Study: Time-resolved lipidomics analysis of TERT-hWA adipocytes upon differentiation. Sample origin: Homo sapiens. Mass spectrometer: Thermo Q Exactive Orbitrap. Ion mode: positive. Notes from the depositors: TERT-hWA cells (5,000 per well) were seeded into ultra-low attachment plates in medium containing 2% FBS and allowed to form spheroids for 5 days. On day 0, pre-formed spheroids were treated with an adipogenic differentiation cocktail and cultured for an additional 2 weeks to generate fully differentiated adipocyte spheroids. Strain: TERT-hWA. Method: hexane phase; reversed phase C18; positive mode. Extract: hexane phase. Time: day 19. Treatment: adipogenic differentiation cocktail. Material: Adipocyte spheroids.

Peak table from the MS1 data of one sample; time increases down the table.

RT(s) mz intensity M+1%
168 659.5141 2.2e4 -
170 436.3639 5.5e4 -
170 428.3378 5.5e4 -
170 438.3439 4.7e4 -
170 344.2798 1.6e4 -
170 350.2178 1.5e4 -
173 414.1834 1.6e5 -
173 412.3426 6.3e4 -
173 356.3889 4.8e4 -
173 394.3173 4.7e4 -
173 588.4113 4.2e4 -
173 615.4877 4.1e4 -
173 378.8387 2.2e4 -
173 324.8084 2.0e4 -
173 513.3898 1.9e4 -
173 293.2104 1.7e4 -
176 648.4691 8.1e4 -
176 398.2907 6.1e4 -
176 384.3113 5.1e4 -
176 426.3228 3.7e4 -
176 556.7855 1.6e4 -
176 537.1667 1.5e4 -
178 372.8821 6.4e4 -
178 510.4008 6.1e4 -
178 544.3855 5.6e4 -
178 350.2908 2.0e4 -
178 258.2430 1.5e4 -
178 274.2744 1.3e4 -
181 604.4428 1.5e5 36
181 392.3374 9.4e4 -
181 571.4616 7.0e4 -
181 482.1548 2.2e4 -
181 364.8506 2.0e4 -
181 332.2436 1.6e4 -
181 427.8473 1.4e4 -
184 323.2219 1.0e5 -
184 386.2907 9.2e4 -
184 463.1315 8.7e4 34
184 354.8219 2.1e4 -
184 256.1910 1.8e4 -
184 283.8402 1.7e4 -
184 371.1018 1.5e4 -
187 500.3590 7.5e4 -
187 466.3747 7.1e4 -
187 746.5630 2.3e4 -
187 422.8092 1.8e4 -
189 508.1894 1.8e5 42
189 480.1580 1.1e5 38
189 454.3284 1.8e4 -
189 521.3280 1.6e4 -
189 321.2061 1.6e4 -
192 363.3107 1.3e5 -
192 320.2798 1.2e5 -
192 348.3110 1.0e5 -
192 530.3696 7.5e4 -
192 303.2532 3.9e4 -
192 540.4124 3.0e4 -
192 472.8271 2.1e4 -
192 380.1989 1.6e4 -
192 256.8508 1.5e4 -
195 456.3326 9.9e4 -
195 422.3481 8.0e4 -
195 658.5107 6.3e4 -
195 287.2006 1.8e4 -
195 419.3166 1.5e4 -
197 365.3460 8.1e4 -
197 356.3163 2.2e4 -
197 450.3801 2.2e4 -
197 480.4260 1.5e4 -
200 378.3351 1.5e4 -
202 422.2905 3.6e4 -
202 405.2640 1.5e4 -
205 412.3064 8.7e4 -
205 500.3954 6.6e4 -
205 360.2086 1.8e4 -
205 344.2799 1.6e4 -
208 378.3219 8.9e4 -
208 420.3327 4.6e4 -
208 466.4109 3.9e4 -
208 420.8120 2.8e4 -
208 565.3537 2.1e4 -
208 440.3860 1.7e4 -
208 470.3508 1.6e4 -
208 560.8725 1.5e4 -
208 323.0557 1.5e4 -
210 408.2303 1.9e5 -
210 283.1492 1.6e4 -
210 363.9440 1.6e4 -
213 436.3639 1.8e4 -
213 256.0931 1.3e4 -
216 337.2351 1.6e5 -
216 456.2304 8.7e4 31
216 452.3375 6.2e4 -
216 450.3218 5.7e4 37
216 329.3611 2.2e4 -
216 401.4106 2.0e4 -
219 456.3690 8.7e4 -
219 368.2799 6.4e4 -
219 362.8533 4.8e4 -
219 396.3113 3.8e4 -
221 395.3565 9.8e4 -
221 334.2953 3.9e4 -
221 380.2798 3.8e4 -
221 362.3268 2.4e4 -
221 256.8508 2.0e4 -
221 282.1915 1.7e4 -
221 537.1668 1.6e4 -
224 476.3171 1.2e5 -
224 422.3847 7.5e4 25
224 682.3639 4.9e4 -
224 414.8682 4.2e4 -
227 716.5529 5.0e4 -
232 672.5261 7.0e4 -
232 654.3328 4.4e4 -
232 429.2619 4.2e4 -
232 285.3348 2.8e4 -
232 271.2270 2.5e4 -
232 453.3415 2.4e4 -
232 683.3673 2.4e4 -
232 299.3505 2.2e4 -
232 368.2647 2.0e4 -
232 256.1546 1.8e4 -
232 446.8880 1.6e4 -
235 418.3169 1.9e5 20
235 334.3317 1.6e5 -
235 288.9222 1.3e5 -
235 378.3581 1.2e5 -
235 412.3426 1.1e5 -
235 460.3637 6.5e4 -
235 259.2057 4.5e4 -
235 303.2319 3.9e4 -
235 336.2383 3.0e4 -
235 261.2216 2.9e4 -
235 310.8511 2.5e4 -
235 350.2177 2.4e4 -
235 330.2280 1.7e4 -
237 628.5003 1.1e5 43
237 320.2797 4.6e4 -
237 275.2373 2.8e4 -
237 311.2947 2.5e4 -
237 280.2485 2.4e4 -
237 495.8341 2.1e4 -
237 292.1506 1.7e4 -
240 398.3998 3.0e4 -
240 295.9568 2.8e4 -
240 278.2693 2.6e4 -
240 432.8382 2.3e4 -
240 634.8024 2.0e4 -
243 584.4739 1.6e5 39
243 374.2693 1.5e5 -
243 402.3007 1.2e5 -
243 335.3351 3.1e4 -
243 369.3844 3.0e4 -
243 326.3055 2.2e4 -
245 430.8411 4.7e4 -
245 370.3684 2.4e4 -
248 422.3479 2.9e4 -
248 328.2848 2.5e4 -
248 301.2933 2.4e4 -
248 324.2749 2.1e4 -
248 349.2373 2.0e4 -
248 560.8723 1.9e4 -
248 521.3277 1.7e4 -
251 389.2091 6.0e4 -
251 401.4105 2.8e4 -
251 317.8858 1.9e4 -
251 287.2005 1.8e4 -
251 264.8527 1.7e4 -
253 582.2080 1.6e5 50
253 356.3526 4.0e4 -
253 623.4533 3.1e4 -
253 462.1471 2.7e4 -
253 378.3347 2.3e4 -
253 524.4525 2.1e4 -
253 290.2329 1.9e4 -
256 371.1015 4.1e4 -
256 601.4403 3.2e4 86
256 344.3162 2.7e4 -
256 336.8516 2.3e4 -
256 368.8717 1.9e4 -
256 265.1803 1.8e4 -
256 546.4006 1.8e4 -
259 358.3318 7.1e4 -
261 330.3005 4.8e4 -
261 579.4270 4.5e4 67
264 557.4142 5.8e4 57
264 573.8502 2.0e4 -
267 436.4000 8.9e4 23
267 282.2794 7.4e4 -
267 535.4011 5.6e4 59
267 391.3415 4.8e4 -
267 486.7981 1.9e4 -
269 459.2664 2.1e5 29
269 476.2930 1.8e5 -
269 356.9097 6.6e4 -
269 355.2269 2.8e4 -
269 314.3056 2.6e4 -
269 432.8385 1.7e4 -
272 536.1662 4.1e4 -
272 352.2334 2.9e4 -
